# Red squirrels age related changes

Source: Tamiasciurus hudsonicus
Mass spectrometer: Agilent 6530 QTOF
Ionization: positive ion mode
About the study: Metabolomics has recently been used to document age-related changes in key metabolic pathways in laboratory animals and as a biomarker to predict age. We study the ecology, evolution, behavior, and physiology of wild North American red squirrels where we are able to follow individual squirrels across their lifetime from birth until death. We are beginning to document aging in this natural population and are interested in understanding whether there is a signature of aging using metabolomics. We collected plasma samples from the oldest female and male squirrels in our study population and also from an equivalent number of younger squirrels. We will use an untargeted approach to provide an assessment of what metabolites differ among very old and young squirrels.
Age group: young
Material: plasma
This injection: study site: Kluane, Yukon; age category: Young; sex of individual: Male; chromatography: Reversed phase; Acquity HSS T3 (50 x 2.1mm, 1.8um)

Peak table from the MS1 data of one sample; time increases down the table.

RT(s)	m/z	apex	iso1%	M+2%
1310	355.180	4.4e3	-	-
1311	427.764	1.0e4	21	-
1311	897.571	9.0e3	59	19
1311	556.280	6.3e3	37	24
1311	602.276	4.2e3	-	-
1312	798.962	8.8e3	96	-
1312	803.942	5.4e3	75	-
1312	546.284	1.4e4	60	-
1312	804.939	8.7e3	74	-
1312	803.936	5.1e3	79	-
1312	544.782	4.8e3	-	-
1312	500.311	4.1e3	40	-
1313	545.283	8.1e3	52	-
1313	287.626	8.7e3	35	-
1313	286.625	5.2e3	34	-
1313	288.624	4.0e3	48	-
1313	286.126	3.4e3	-	-
1314	428.374	1.9e4	-	-
1314	516.775	5.9e3	-	-
1314	774.931	3.8e3	91	-
1314	257.616	4.8e3	-	-
1314	951.556	4.3e3	-	-
1315	467.744	8.5e3	23	-
1315	525.296	6.5e3	68	-
1315	779.407	1.5e4	44	22
1315	417.166	6.9e3	-	-
1315	504.306	5.8e3	48	-
1315	239.201	5.7e3	-	-
1315	211.029	4.4e3	-	-
1315	361.225	3.9e3	-	-
1315	193.017	3.8e3	-	-
1315	323.231	3.7e3	-	-
1315	974.606	3.6e3	66	-
1315	940.498	3.4e3	53	-
1316	371.295	1.3e4	29	-
1316	751.446	7.2e3	50	-
1316	301.219	4.3e3	-	-
1316	333.243	2.1e4	25	-
1316	429.300	1.4e4	-	-
1316	266.640	8.8e3	-	-
1316	866.554	4.3e3	60	32
1316	430.297	4.2e3	-	-
1317	368.279	6.5e3	-	-
1317	351.253	5.6e3	-	-
1317	365.267	5.4e3	39	35
1317	291.200	5.3e3	-	-
1317	195.135	4.1e3	-	-
1317	485.325	3.8e3	44	-
1317	457.295	2.2e4	41	18
1317	305.247	1.3e4	23	-
1317	455.292	8.4e3	41	-
1317	315.231	3.6e3	-	-
1318	453.302	1.1e4	-	-
1318	455.287	9.0e3	38	-
1318	435.305	8.4e3	-	-
1318	489.318	5.5e3	38	102
1318	433.301	4.6e3	-	-
1318	454.385	4.2e3	-	-
1318	295.226	4.1e3	-	-
1318	337.220	3.4e3	-	-
1318	503.331	3.4e3	-	-
1318	116.986	3.3e3	-	-
1318	279.231	1.9e4	23	-
1318	121.051	6.5e3	-	-
1318	317.211	5.8e3	-	-
1318	475.305	4.8e3	-	-
1318	277.214	3.3e3	-	-
1319	892.568	8.6e3	58	23
1319	341.264	5.4e3	-	-
1319	473.290	4.8e3	-	-
1319	976.626	9.2e3	48	-
1320	288.635	1.4e4	36	-
1320	287.633	6.5e3	31	-
1320	604.293	4.5e3	49	-
1320	798.977	2.2e4	89	-
1320	288.632	1.5e4	33	-
1320	801.984	1.5e4	88	-
1320	548.303	1.3e4	63	-
1320	289.632	6.2e3	-	-
1320	807.967	6.0e3	90	-
1320	806.966	4.5e3	70	-
1320	546.796	4.4e3	-	-
1320	558.293	3.8e3	-	-
1321	502.327	3.7e3	-	-
1321	280.648	3.3e3	-	-
1321	810.975	6.7e3	87	-
1321	779.969	5.0e3	88	-
1321	813.985	4.3e3	92	-
1322	997.624	1.1e4	60	-
1322	551.313	1.1e4	55	-
1322	560.299	4.5e3	50	-
1322	791.971	3.6e3	80	-
1322	963.640	1.5e4	55	17
1322	532.310	5.8e3	72	-
1322	959.606	5.4e3	-	-
1322	529.294	3.4e3	60	-
1323	291.647	2.1e4	30	-
1323	500.276	1.7e4	-	-
1323	260.639	1.7e4	26	-
1323	382.272	8.8e3	-	-
